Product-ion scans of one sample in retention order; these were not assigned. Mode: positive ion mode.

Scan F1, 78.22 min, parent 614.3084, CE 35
large, over 30%: 595.6806, 596.5703 | medium, 5 to 30%: 254.9824, 269.1046, 322.3188, 360.1362, 391.3618, 415.1450, 420.0040, 426.3305, 441.3894, 451.5049, 453.2781, 457.3952, 469.1260, 499.8278, 506.3531, 512.8250, 514.5809, 537.6746, 552.4539, 554.3625, 560.8152, 568.3981, 572.0729, 589.0446, 594.7850, 597.4749

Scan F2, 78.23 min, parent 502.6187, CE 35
large, over 30%: 456.2562, 484.2474, 485.2896 | medium, 5 to 30%: 251.3169, 253.1218, 265.3004, 272.0939, 284.3563, 305.1812, 345.9846, 368.1432, 373.0700, 384.0584, 385.9868, 403.3470, 404.6996, 419.6701, 440.2419, 445.4500, 448.2235, 453.3042, 457.2035, 459.4224, 461.2098, 467.5343, 473.2127, 492.9271, 494.1960

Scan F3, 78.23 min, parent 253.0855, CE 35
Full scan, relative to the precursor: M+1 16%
large, over 30%: 150.9906 | medium, 5 to 30%: 129.0387, 152.0056, 197.1804, 225.2030, 226.0646, 235.1976, 238.1051, 239.1918 | small, up to 5%: 211.1889, 212.0755, 212.9885, 236.2031

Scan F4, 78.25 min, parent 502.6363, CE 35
large, over 30%: 332.1472, 373.7661, 429.7383, 447.5327, 456.1042, 459.1422, 466.8366, 479.3969, 484.4345, 485.2409, 486.4578, 494.4113 | medium, 5 to 30%: 192.9416, 226.1367, 245.0836, 275.3468, 283.0786, 330.8342, 340.9927, 354.1197, 368.0710, 400.3160, 408.1551, 439.2730, 443.0374, 461.2727, 470.5759, 500.3639

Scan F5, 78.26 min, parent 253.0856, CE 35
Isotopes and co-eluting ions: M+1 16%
large, over 30%: 151.0092 | medium, 5 to 30%: 129.0054, 151.9823, 197.2136, 225.1644, 235.1766, 236.1692, 237.2789, 238.0735, 239.1847 | small, up to 5%: 129.8574, 217.1145

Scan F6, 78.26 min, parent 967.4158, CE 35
large, over 30%: 826.1860, 949.2407, 950.0596 | medium, 5 to 30%: 544.8350, 651.3497, 659.3792, 692.5320, 715.7394, 749.3872, 841.0071, 852.4491, 931.8163, 951.1473, 959.2514

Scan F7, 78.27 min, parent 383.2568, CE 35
large, over 30%: 365.2803 | medium, 5 to 30%: 325.3085, 342.1310 | small, up to 5%: 336.9118

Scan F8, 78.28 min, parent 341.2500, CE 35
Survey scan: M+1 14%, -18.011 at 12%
large, over 30%: 325.1971 | small, up to 5%: 307.2269

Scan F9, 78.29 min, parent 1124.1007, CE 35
large, over 30%: 645.4122, 838.7682, 859.5583, 885.5393, 892.2390, 991.2563, 991.9751, 1043.1594, 1080.7538, 1081.9719, 1104.6443, 1105.9756 | medium, 5 to 30%: 1073.0222, 1101.1603, 1113.2365

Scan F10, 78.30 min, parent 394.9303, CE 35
large, over 30%: 376.3792, 377.3109 | medium, 5 to 30%: 295.1609, 301.3074, 335.2028, 337.2420, 348.3931 | small, up to 5%: 349.3533

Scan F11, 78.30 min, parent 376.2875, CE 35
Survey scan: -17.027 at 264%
large, over 30%: 335.1875, 341.2448, 358.2802, 359.1493 | medium, 5 to 30%: 120.8999, 138.1677, 152.0737, 164.8930, 181.1463, 207.1537, 217.0813, 223.0651, 234.0100, 265.1003, 272.1363, 278.2871, 285.1735, 286.0287, 286.8491, 295.2253, 319.3817, 327.2809, 331.3874, 333.0730, 339.9869, 362.4074, 367.4113, 369.6992

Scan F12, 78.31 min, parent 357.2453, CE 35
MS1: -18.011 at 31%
large, over 30%: 339.4213 | medium, 5 to 30%: 245.1893, 263.2776, 315.8408, 321.3140

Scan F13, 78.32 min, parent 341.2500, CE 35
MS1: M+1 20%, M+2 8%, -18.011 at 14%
large, over 30%: 325.2839

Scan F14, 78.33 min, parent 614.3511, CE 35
large, over 30%: 595.4759, 596.4461 | medium, 5 to 30%: 248.2122, 287.1729, 311.3362, 360.3000, 367.0478, 409.4319, 423.3011, 474.8184, 500.4598, 509.1860, 514.3281, 521.1422, 526.3516, 540.3301, 567.8139, 570.0286, 570.6432, 572.3483, 578.3524, 581.7385, 585.9602, 597.2643, 598.9725, 605.1133, 605.9617 | small, up to 5%: 587.4952

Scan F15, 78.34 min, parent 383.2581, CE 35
large, over 30%: 365.2772 | medium, 5 to 30%: 251.2220, 341.8115, 366.3174

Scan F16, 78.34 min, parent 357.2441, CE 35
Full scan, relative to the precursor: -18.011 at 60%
large, over 30%: 339.3700 | medium, 5 to 30%: 263.2586, 315.7392, 321.2098

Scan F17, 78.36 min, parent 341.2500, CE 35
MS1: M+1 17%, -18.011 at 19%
large, over 30%: 325.3767

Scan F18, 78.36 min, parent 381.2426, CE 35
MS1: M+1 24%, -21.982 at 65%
large, over 30%: 363.2170

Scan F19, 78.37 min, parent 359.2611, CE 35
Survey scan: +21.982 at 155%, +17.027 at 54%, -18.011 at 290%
large, over 30%: 341.3151 | medium, 5 to 30%: 251.2318, 323.3022

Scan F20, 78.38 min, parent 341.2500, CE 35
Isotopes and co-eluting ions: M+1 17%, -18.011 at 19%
large, over 30%: 323.3257, 324.3744 | medium, 5 to 30%: 135.1328, 248.2427

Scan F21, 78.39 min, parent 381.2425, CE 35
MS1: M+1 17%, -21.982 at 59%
large, over 30%: 363.2771 | medium, 5 to 30%: 372.4263

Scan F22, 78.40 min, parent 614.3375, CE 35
large, over 30%: 267.0573, 508.6155, 567.6448, 570.9573, 577.6426, 595.7285, 596.5742, 597.3422, 603.7828 | medium, 5 to 30%: 195.0331, 265.1308, 297.2124, 314.2528, 351.2842, 357.1766, 457.0456, 481.5266, 484.9404, 497.6703, 525.4222, 540.1234, 540.9650, 548.4879, 551.0741, 555.3499, 568.6370, 572.7176, 605.0449

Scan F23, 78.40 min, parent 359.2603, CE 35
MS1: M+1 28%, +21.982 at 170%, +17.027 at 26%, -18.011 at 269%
large, over 30%: 341.2580 | medium, 5 to 30%: 251.1570 | small, up to 5%: 265.3099, 323.2253

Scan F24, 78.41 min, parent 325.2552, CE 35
large, over 30%: 268.1875, 269.2516, 307.2654

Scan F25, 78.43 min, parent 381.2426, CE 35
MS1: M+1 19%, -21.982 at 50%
large, over 30%: 363.3839 | medium, 5 to 30%: 362.3861 | small, up to 5%: 372.3507

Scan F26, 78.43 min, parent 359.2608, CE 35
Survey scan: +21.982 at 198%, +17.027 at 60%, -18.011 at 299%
large, over 30%: 340.6603, 341.3576 | medium, 5 to 30%: 251.2348, 323.2153 | small, up to 5%: 318.0510, 339.8471

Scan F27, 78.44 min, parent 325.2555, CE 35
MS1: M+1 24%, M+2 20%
large, over 30%: 269.2598, 307.2034 | medium, 5 to 30%: 213.1092, 247.2216, 268.1655 | small, up to 5%: 109.0923

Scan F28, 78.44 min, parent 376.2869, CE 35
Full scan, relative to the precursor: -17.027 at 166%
large, over 30%: 313.0909, 341.2335, 358.2045, 359.2174 | medium, 5 to 30%: 174.0368, 175.0316, 186.8558, 195.1766, 211.0216, 270.0119, 287.0855, 293.0193, 296.2962, 297.3525, 302.2276, 314.3202, 319.0996, 326.8735, 329.8918, 335.2296, 340.0799, 345.1953, 350.8772, 351.8517, 366.2091, 369.9389 | small, up to 5%: 320.8358, 367.2905

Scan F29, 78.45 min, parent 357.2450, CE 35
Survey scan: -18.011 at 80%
large, over 30%: 339.3511 | medium, 5 to 30%: 245.2649, 263.2534, 316.1442, 348.2104 | small, up to 5%: 321.3293

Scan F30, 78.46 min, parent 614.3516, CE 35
large, over 30%: 596.1584 | medium, 5 to 30%: 239.0285, 268.9257, 313.2373, 361.1202, 368.2753, 395.1276, 401.9794, 410.1570, 441.2133, 457.8596, 481.5400, 509.9478, 512.4456, 521.4630, 549.2533, 553.1078, 555.5606, 558.6338, 568.0922, 569.3747, 573.5228, 577.7753, 591.0242, 593.4839, 594.3848, 596.9844, 597.6236

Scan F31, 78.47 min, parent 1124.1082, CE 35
large, over 30%: 666.2206, 977.4463, 991.2704, 1069.2158, 1105.8182 | medium, 5 to 30%: 655.9243, 880.3469, 992.1299, 1051.3883, 1079.4219, 1113.6663

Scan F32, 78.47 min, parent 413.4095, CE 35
large, over 30%: 324.3555 | medium, 5 to 30%: 395.2387

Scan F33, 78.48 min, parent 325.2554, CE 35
large, over 30%: 269.1799, 307.1693 | medium, 5 to 30%: 247.2326, 268.1804 | small, up to 5%: 109.1150

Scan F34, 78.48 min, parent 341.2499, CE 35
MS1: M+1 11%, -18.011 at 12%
large, over 30%: 323.3184, 324.2971 | medium, 5 to 30%: 135.0952, 247.2119 | small, up to 5%: 121.0282, 248.2626

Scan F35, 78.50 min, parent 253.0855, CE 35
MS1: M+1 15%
large, over 30%: 151.0233, 253.0891 | medium, 5 to 30%: 128.9205, 167.1445, 197.1749, 212.0357, 225.2327, 235.2365, 238.0798 | small, up to 5%: 152.0100, 210.9916, 217.1179, 232.1450

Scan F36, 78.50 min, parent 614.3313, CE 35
large, over 30%: 484.2047, 595.5460, 596.4343 | medium, 5 to 30%: 246.8075, 267.0126, 395.0559, 405.2825, 411.3802, 430.5068, 450.2124, 452.2699, 469.3204, 479.5845, 480.8656, 505.7840, 507.2259, 509.1805, 551.3752, 553.4271, 554.1943, 565.4310, 567.6372, 568.4160, 572.8012, 577.8419, 581.6984, 587.5082, 597.3196

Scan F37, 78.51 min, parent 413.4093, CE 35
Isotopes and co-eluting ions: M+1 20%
large, over 30%: 324.3706 | medium, 5 to 30%: 395.2569

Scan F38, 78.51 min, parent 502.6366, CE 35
large, over 30%: 266.9920, 350.9921, 395.9891, 456.4922, 476.2139, 484.3675, 485.5373 | medium, 5 to 30%: 162.8551, 220.0111, 227.1621, 329.2597, 333.7746, 369.3087, 370.1506, 397.1887, 401.6660, 416.7410, 421.5050, 429.9888, 444.4609, 452.4563, 460.2806, 466.8131, 467.5522, 474.1214, 475.2957, 479.8918, 482.4069

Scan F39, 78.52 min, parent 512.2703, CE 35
large, over 30%: 466.2258, 494.4599 | medium, 5 to 30%: 199.1299, 235.2843, 295.0319, 305.2766, 308.0856, 321.2275, 360.1429, 398.1533, 401.4529, 402.7990, 407.3497, 425.0763, 441.4481, 448.8983, 452.0443, 453.1758, 460.7451, 465.3138, 470.5466, 476.2819, 477.4922, 481.1296, 484.3419, 493.3453, 503.3322, 509.6093

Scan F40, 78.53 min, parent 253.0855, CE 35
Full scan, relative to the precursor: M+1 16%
large, over 30%: 151.0589 | medium, 5 to 30%: 129.0846, 152.0424, 169.0471, 184.9753, 225.1868, 235.1758, 238.0939 | small, up to 5%: 176.9872, 197.1321

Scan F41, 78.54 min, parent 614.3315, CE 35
large, over 30%: 595.9348 | medium, 5 to 30%: 254.9167, 293.1052, 311.0085, 321.3540, 391.9835, 395.6526, 398.7238, 411.4148, 458.8173, 483.4350, 508.9418, 509.5490, 514.4531, 520.2388, 525.4944, 534.4733, 540.8729, 547.8190, 553.6124, 554.4544, 567.4422, 569.3298, 573.2407, 582.1778, 597.0103, 599.3500, 605.8628

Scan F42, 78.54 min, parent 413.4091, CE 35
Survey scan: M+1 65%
large, over 30%: 324.3759 | medium, 5 to 30%: 395.2932

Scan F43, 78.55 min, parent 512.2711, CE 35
large, over 30%: 493.9188, 505.0892 | medium, 5 to 30%: 193.1168, 226.9637, 231.9263, 255.1559, 280.2651, 298.3206, 314.2491, 340.0419, 352.2697, 354.3364, 380.3682, 391.1008, 398.3214, 411.3794, 441.3196, 444.2382, 450.1557, 465.3027, 466.5341, 472.1459, 476.1695, 485.9527, 491.2134, 495.3307, 502.9277 | small, up to 5%: 453.2751

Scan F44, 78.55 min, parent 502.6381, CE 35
large, over 30%: 346.9142, 401.2118, 414.3130, 445.2544, 471.1209, 484.3827, 485.4060 | medium, 5 to 30%: 207.1544, 223.0274, 247.0444, 296.0355, 328.7439, 333.1527, 353.2552, 354.2118, 382.9450, 386.3828, 403.4602, 428.2295, 431.2273, 440.7818, 456.1278, 457.9391, 467.4102, 472.1795, 475.1276, 486.7914, 493.3888

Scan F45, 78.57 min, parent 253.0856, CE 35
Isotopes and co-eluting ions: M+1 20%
large, over 30%: 151.0447 | medium, 5 to 30%: 108.9415, 123.0312, 129.0528, 152.1299, 197.1230, 217.2630, 225.1973, 235.2212, 238.1185 | small, up to 5%: 103.0681, 167.0723, 168.9591, 183.2036, 194.9934, 211.0205, 223.9334, 226.1938

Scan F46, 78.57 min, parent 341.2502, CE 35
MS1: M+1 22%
large, over 30%: 323.2686 | medium, 5 to 30%: 247.2119 | small, up to 5%: 120.9933, 135.1056

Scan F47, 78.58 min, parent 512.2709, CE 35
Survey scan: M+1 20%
large, over 30%: 494.1915, 502.7835 | medium, 5 to 30%: 161.0127, 223.1494, 251.3086, 256.2008, 280.2186, 287.3005, 351.3621, 365.3421, 376.2504, 387.0422, 406.4277, 408.2986, 438.3622, 439.3005, 452.4060, 453.4325, 454.4666, 463.3506, 466.3947, 468.2948, 476.1435, 489.1036, 490.5191, 493.4144, 495.4715, 504.5194

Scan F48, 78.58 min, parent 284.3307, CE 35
large, over 30%: 243.0623, 266.1539 | medium, 5 to 30%: 109.1100, 116.1302, 129.0273, 144.9126, 168.1469, 169.9144, 171.1193, 172.0993, 182.1250, 187.1572, 190.1290, 196.2407, 215.1858, 217.1962, 224.0533, 226.7955, 237.2181, 238.0300, 248.2956, 249.2385, 256.1278, 260.9278, 263.2593, 267.2532, 268.0561, 269.1687

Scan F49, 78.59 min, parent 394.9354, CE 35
large, over 30%: 377.3134 | medium, 5 to 30%: 349.4084, 376.4142 | small, up to 5%: 293.2410, 319.1738, 337.2407, 354.1279

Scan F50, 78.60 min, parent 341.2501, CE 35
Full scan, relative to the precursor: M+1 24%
large, over 30%: 323.2749 | medium, 5 to 30%: 247.2934 | small, up to 5%: 135.0571

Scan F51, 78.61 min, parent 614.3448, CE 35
large, over 30%: 395.3501, 508.9890, 534.4662, 539.3022, 540.6169, 595.5762, 596.3727, 597.3712, 599.1624, 604.7650 | medium, 5 to 30%: 193.9756, 278.1454, 312.7234, 398.3478, 399.4155, 411.4114, 423.6904, 449.2869, 460.6727, 492.2814, 493.3538, 514.3984, 542.0277, 552.2531, 568.5512, 571.8937, 581.5897, 585.2961

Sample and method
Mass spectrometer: LTQ-FT (Thermo Fisher Scientific)
Sample: a blank or control run
Data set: LC-MS analysis of parsley
Accession: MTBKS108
